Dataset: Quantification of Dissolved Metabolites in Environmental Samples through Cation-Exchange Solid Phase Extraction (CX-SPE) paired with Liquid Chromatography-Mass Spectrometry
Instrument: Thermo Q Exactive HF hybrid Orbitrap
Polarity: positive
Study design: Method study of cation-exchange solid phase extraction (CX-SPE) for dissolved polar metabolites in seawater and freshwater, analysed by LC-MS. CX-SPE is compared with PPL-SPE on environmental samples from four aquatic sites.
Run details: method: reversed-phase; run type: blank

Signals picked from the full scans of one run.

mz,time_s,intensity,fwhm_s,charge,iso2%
231.084,65,1.9e6,2,1,11
254.160,65,1.6e6,2,1,-
209.102,65,1.4e6,2,1,-
226.129,65,3.9e5,3,-,-
157.084,65,3.9e5,4,-,-
116.071,66,5.2e5,3,-,-
128.131,67,2.4e6,1,1,-
174.137,67,4.5e6,3,1,-
173.130,67,5.0e5,3,-,-
127.125,67,4.5e5,3,-,-
236.128,68,5.7e5,4,1,-
122.097,70,8.7e5,4,1,-
171.063,70,8.2e5,3,1,-
101.060,73,5.3e5,4,1,-
135.102,73,8.3e5,3,1,-
157.084,73,3.7e5,2,-,-
116.071,75,5.7e5,3,-,-
219.048,75,4.0e5,144,-,-
194.118,78,3.5e7,3,1,1
135.044,78,6.2e5,3,1,-
107.050,78,4.1e5,4,-,-
143.107,78,1.3e6,3,1,-
138.128,78,1.1e6,4,1,-
183.099,78,5.9e5,3,1,-
125.096,78,4.3e5,3,-,-
239.149,79,1.0e7,3,1,1
284.207,79,5.5e6,3,1,1
261.131,79,4.5e6,3,1,-
256.176,79,3.5e6,3,1,-
100.076,80,4.6e6,3,1,-
253.128,81,1.6e6,3,1,-
298.186,81,1.6e6,3,1,-
270.155,81,1.5e6,3,1,-
275.110,81,1.0e6,3,1,-
111.044,81,3.9e5,4,1,-
178.123,81,4.2e6,4,1,-
222.113,83,7.8e5,3,1,-
208.133,83,1.8e6,3,1,-
239.176,85,1.3e6,3,1,-
130.065,88,4.5e5,4,1,-
215.090,89,1.8e6,3,-,-
238.165,89,7.7e5,3,1,-
210.134,89,4.8e5,3,1,-
193.107,89,5.1e5,3,1,-
130.159,89,2.4e7,3,1,-
131.163,89,2.0e6,3,1,-
141.091,95,3.7e5,4,1,-
171.099,95,3.1e5,5,-,-
113.097,95,4.9e5,3,1,-
114.092,98,1.7e7,4,1,-
328.233,98,2.2e6,3,1,-
300.202,98,5.2e6,3,1,1
283.175,98,3.0e6,3,1,-
305.157,99,2.6e6,4,1,1
297.155,101,6.4e5,3,1,-
314.181,101,1.9e6,3,1,-
342.213,101,8.1e5,3,1,-
319.137,101,4.3e5,3,1,-
136.112,101,3.6e5,5,1,-
102.092,102,1.5e6,4,1,-
156.139,105,1.6e6,3,1,-
193.144,106,4.5e5,6,1,-
215.126,106,1.1e6,6,1,-
238.202,106,5.1e5,5,1,-
130.159,108,5.1e6,4,1,-
129.091,109,6.0e5,3,1,-
111.081,109,4.2e5,3,1,-
97.065,111,3.5e5,6,-,-
237.134,116,6.3e5,3,1,-
254.160,116,5.7e5,3,1,-
282.191,116,5.7e5,3,1,-
259.116,116,9.8e5,4,1,-
210.113,117,4.3e5,6,1,-
151.092,121,5.5e5,1,-,-
169.102,122,2.3e6,3,1,2
151.092,122,2.0e6,3,1,-
191.084,122,3.8e5,3,1,-
150.085,123,8.9e5,3,-,-
168.096,123,8.7e5,3,-,-
151.035,125,4.3e5,1,-,-
149.024,125,3.4e5,17,-,-
344.228,126,2.8e6,4,1,1
349.184,127,1.3e6,5,1,-
372.260,127,7.9e5,4,1,-
327.202,127,7.2e5,4,1,-
151.035,129,4.5e5,4,-,-
358.208,130,1.5e6,3,1,-
386.239,130,3.6e5,3,1,-
116.107,141,6.3e5,4,1,-
151.092,142,5.0e5,3,1,-
197.097,142,4.0e5,3,1,12
109.102,150,7.2e5,5,1,-
194.154,154,7.4e5,3,1,-
167.056,155,3.7e5,4,-,-
228.069,164,7.1e5,295,-,-
388.255,168,1.1e6,5,1,3
393.210,168,4.7e5,6,-,-
402.234,174,6.9e5,4,1,-
163.133,177,1.1e6,5,1,-
185.115,177,3.7e5,4,1,-
208.191,177,3.5e5,4,1,-
259.148,180,1.0e6,167,-,-
151.092,182,3.8e5,4,1,-
196.091,183,6.4e5,4,-,-
197.097,183,4.9e5,3,1,-
150.085,183,5.4e5,4,-,-
135.097,201,1.1e6,4,1,-
131.974,204,4.8e5,17,-,-
142.123,205,4.2e5,5,1,-
118.087,211,1.1e6,951,-,-
273.168,213,8.1e5,9,1,-
251.186,213,6.5e5,8,1,-
432.281,218,3.0e5,4,1,-
113.060,219,4.9e5,4,1,-
264.181,219,3.2e5,4,1,-
241.105,220,4.5e5,3,1,-
131.974,220,4.5e5,53,-,-
446.260,223,5.0e5,3,1,-
217.107,224,4.4e6,4,1,1
262.165,224,1.6e6,4,1,-
239.089,224,1.4e6,4,1,-
234.134,224,1.0e6,4,1,-
173.081,224,9.1e5,4,1,-
169.086,228,4.6e5,5,1,-
183.102,242,4.0e5,4,1,-
165.091,242,3.1e5,4,1,-
188.564,244,3.0e5,2,-,-
383.153,254,1.2e6,3,1,4
188.564,257,3.4e5,14,-,-
111.021,263,3.2e5,32,-,-
188.564,270,4.2e5,18,-,-
149.060,276,3.6e5,4,1,-
111.021,276,3.3e5,7,-,-
111.021,277,3.5e5,14,-,-
188.564,279,4.0e5,7,-,-
199.988,279,3.7e5,8,-,-
199.988,283,3.5e5,2,1,-
188.564,286,3.7e5,12,-,-
198.128,288,2.0e7,4,1,1
91.055,288,1.6e6,3,1,-
306.081,294,6.3e5,4,1,6
171.568,294,2.3e6,4,2,-
292.092,294,8.4e5,4,1,-
122.089,294,4.1e5,4,1,-
160.060,294,4.1e5,4,2,-
310.103,294,3.4e5,4,1,-
181.102,294,2.0e7,4,1,2
134.090,294,4.7e6,4,1,5
151.055,294,3.4e6,4,2,-
135.097,294,2.7e6,4,1,-
133.084,294,2.3e6,4,1,16
182.106,294,2.1e6,4,1,-
180.096,295,1.9e6,4,-,-
265.055,295,6.9e5,4,1,-
333.119,295,5.2e5,4,1,-
151.556,295,4.1e5,4,2,-
139.547,295,3.0e5,3,-,-
151.092,295,5.5e5,4,1,-
188.564,297,4.2e5,2,-,-
199.988,300,3.4e5,9,-,-
111.021,300,3.9e5,12,-,-
199.988,303,3.3e5,3,-,-
199.988,304,3.6e5,3,-,-
331.210,305,3.5e5,6,-,-
199.988,307,3.2e5,1,-,-
199.988,309,3.1e5,2,-,-
144.138,309,3.2e5,6,1,-
209.201,310,1.4e6,22,1,-
111.021,312,3.3e5,2,-,-
199.988,314,3.5e5,10,-,-
111.021,318,3.4e5,8,-,-
150.085,319,2.3e6,4,1,1
156.060,319,3.0e5,3,2,-
149.060,320,1.0e6,3,1,-
233.079,320,7.8e5,3,1,-
144.043,320,4.2e5,378,-,-
211.097,320,3.7e5,3,1,-
199.988,320,3.6e5,3,-,-
151.092,323,1.1e6,3,1,-
199.988,324,3.1e5,2,1,-
188.564,325,4.4e5,28,-,-
111.021,325,3.7e5,10,-,-
151.035,327,6.1e5,410,-,-
188.564,335,4.5e5,24,-,-
199.988,336,3.5e5,38,1,-
111.021,336,3.5e5,7,-,-
111.021,342,4.1e5,6,-,-
102.533,342,3.2e5,19,-,-
111.021,347,3.5e5,4,-,-
102.533,347,3.3e5,9,-,-
171.138,350,7.5e5,3,1,-
244.191,351,4.0e5,3,1,-
199.133,351,3.3e5,3,1,-
95.050,352,1.1e6,48,-,-
181.122,352,3.0e5,3,1,-
111.021,352,3.8e5,6,-,-
200.147,355,4.8e5,87,-,-
111.021,358,3.6e5,13,-,-
188.564,361,4.7e5,13,-,-
154.990,364,2.6e6,627,-,-
